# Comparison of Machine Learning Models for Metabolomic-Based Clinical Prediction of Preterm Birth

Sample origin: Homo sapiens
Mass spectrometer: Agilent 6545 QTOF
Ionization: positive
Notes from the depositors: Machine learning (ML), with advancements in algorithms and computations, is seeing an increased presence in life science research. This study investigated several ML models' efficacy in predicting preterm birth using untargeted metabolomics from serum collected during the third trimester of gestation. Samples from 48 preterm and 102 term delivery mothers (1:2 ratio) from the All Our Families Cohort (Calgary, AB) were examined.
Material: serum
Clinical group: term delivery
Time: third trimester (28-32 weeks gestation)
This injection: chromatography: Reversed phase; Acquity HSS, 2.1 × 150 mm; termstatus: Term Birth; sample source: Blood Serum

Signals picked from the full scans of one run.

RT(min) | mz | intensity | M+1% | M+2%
8.83 | 696.456 | 6.4e2 | - | -
8.84 | 453.244 | 3.4e3 | 18 | -
8.84 | 163.585 | 2.6e3 | 24 | -
8.84 | 331.141 | 1.3e3 | - | -
8.84 | 505.316 | 6.9e2 | - | -
8.85 | 777.393 | 3.4e3 | 34 | -
8.85 | 695.453 | 1.8e3 | - | -
8.85 | 269.171 | 9.6e2 | - | -
8.85 | 172.169 | 2.2e3 | - | -
8.86 | 233.586 | 1.9e3 | 26 | -
8.86 | 795.359 | 9.8e2 | 33 | -
8.86 | 432.249 | 2.9e3 | 20 | -
8.86 | 254.100 | 1.2e3 | - | -
8.86 | 181.075 | 1.2e3 | - | -
8.86 | 404.218 | 8.8e2 | - | -
8.87 | 160.562 | 2.4e3 | 16 | -
8.87 | 335.145 | 1.3e3 | - | -
8.89 | 651.427 | 3.1e3 | - | -
8.91 | 652.430 | 8.6e2 | - | -
8.91 | 449.213 | 4.2e3 | 21 | -
8.92 | 247.166 | 1.5e3 | - | -
8.93 | 319.187 | 1.8e3 | - | -
8.93 | 281.173 | 1.3e3 | - | -
8.93 | 296.161 | 1.0e3 | - | -
8.93 | 335.181 | 1.2e3 | - | -
8.93 | 316.187 | 9.5e2 | - | -
8.93 | 202.573 | 9.4e2 | - | -
8.93 | 247.129 | 6.4e2 | - | -
8.94 | 359.218 | 3.2e3 | 21 | -
8.94 | 347.145 | 2.3e3 | - | -
8.94 | 380.255 | 1.8e3 | - | -
8.94 | 267.155 | 1.1e3 | - | -
8.94 | 251.197 | 9.5e2 | - | -
8.94 | 305.171 | 9.3e2 | - | -
8.94 | 353.093 | 8.4e2 | - | -
8.94 | 314.303 | 7.8e2 | - | -
8.94 | 342.189 | 7.1e2 | - | -
8.94 | 351.176 | 6.5e2 | - | -
8.94 | 437.114 | 2.3e3 | 24 | -
8.94 | 289.137 | 1.9e3 | 21 | -
8.94 | 569.327 | 1.8e3 | - | -
8.94 | 244.128 | 1.2e3 | - | -
8.94 | 505.101 | 9.3e2 | - | -
8.94 | 317.171 | 8.7e2 | - | -
8.94 | 336.178 | 7.2e2 | - | -
8.94 | 257.115 | 6.2e2 | - | -
8.94 | 333.202 | 6.1e2 | - | -
8.95 | 226.951 | 3.7e3 | - | -
8.95 | 299.080 | 2.5e3 | 18 | -
8.95 | 271.086 | 1.8e3 | - | -
8.95 | 278.208 | 1.8e3 | 21 | -
8.95 | 197.085 | 1.8e3 | - | -
8.95 | 297.109 | 1.8e3 | 21 | 46
8.95 | 90.976 | 1.7e3 | - | -
8.95 | 285.146 | 1.3e3 | - | -
8.95 | 203.102 | 1.3e3 | - | -
8.95 | 421.119 | 1.2e3 | - | -
8.95 | 243.090 | 1.0e3 | - | -
8.95 | 363.176 | 9.8e2 | - | -
8.95 | 288.922 | 8.2e2 | - | -
8.95 | 396.240 | 8.0e2 | - | -
8.95 | 265.072 | 7.4e2 | - | -
8.95 | 333.058 | 6.3e2 | - | -
8.95 | 238.111 | 2.0e3 | - | -
8.95 | 324.149 | 1.4e3 | - | -
8.95 | 284.116 | 8.3e2 | - | -
8.95 | 243.941 | 7.6e2 | - | -
8.95 | 220.934 | 7.3e2 | - | -
8.95 | 519.252 | 6.4e2 | - | -
8.96 | 327.192 | 2.1e3 | 21 | -
8.96 | 357.202 | 1.2e3 | 28 | -
8.96 | 91.007 | 8.7e2 | - | -
8.96 | 341.158 | 8.1e2 | - | -
8.96 | 273.143 | 6.4e2 | - | -
8.96 | 402.238 | 6.0e2 | - | -
8.96 | 447.195 | 1.3e3 | - | -
8.96 | 341.132 | 1.1e3 | - | -
8.97 | 607.401 | 3.9e3 | 26 | -
8.97 | 425.249 | 2.0e3 | 30 | -
8.97 | 319.150 | 1.6e3 | - | -
8.97 | 353.192 | 1.3e3 | - | -
8.97 | 332.182 | 1.0e3 | - | -
8.97 | 343.187 | 9.7e2 | - | -
8.97 | 309.145 | 6.1e2 | - | -
8.98 | 465.244 | 3.4e3 | 22 | -
8.98 | 235.167 | 2.5e3 | 19 | -
8.98 | 420.257 | 7.5e2 | - | -
8.98 | 191.179 | 2.4e3 | - | -
8.98 | 249.182 | 1.1e3 | - | -
8.98 | 153.127 | 7.6e2 | - | -
8.99 | 183.080 | 6.4e2 | - | -
8.99 | 518.323 | 1.0e3 | - | -
8.99 | 135.116 | 9.8e2 | - | -
8.99 | 274.179 | 7.9e2 | - | -
9.00 | 851.396 | 4.3e3 | 45 | 12
9.00 | 227.082 | 9.1e2 | 31 | -
9.00 | 281.137 | 5.9e2 | - | -
9.01 | 119.085 | 1.5e3 | - | -
9.01 | 234.148 | 2.0e3 | - | -
9.02 | 498.307 | 1.5e3 | - | -
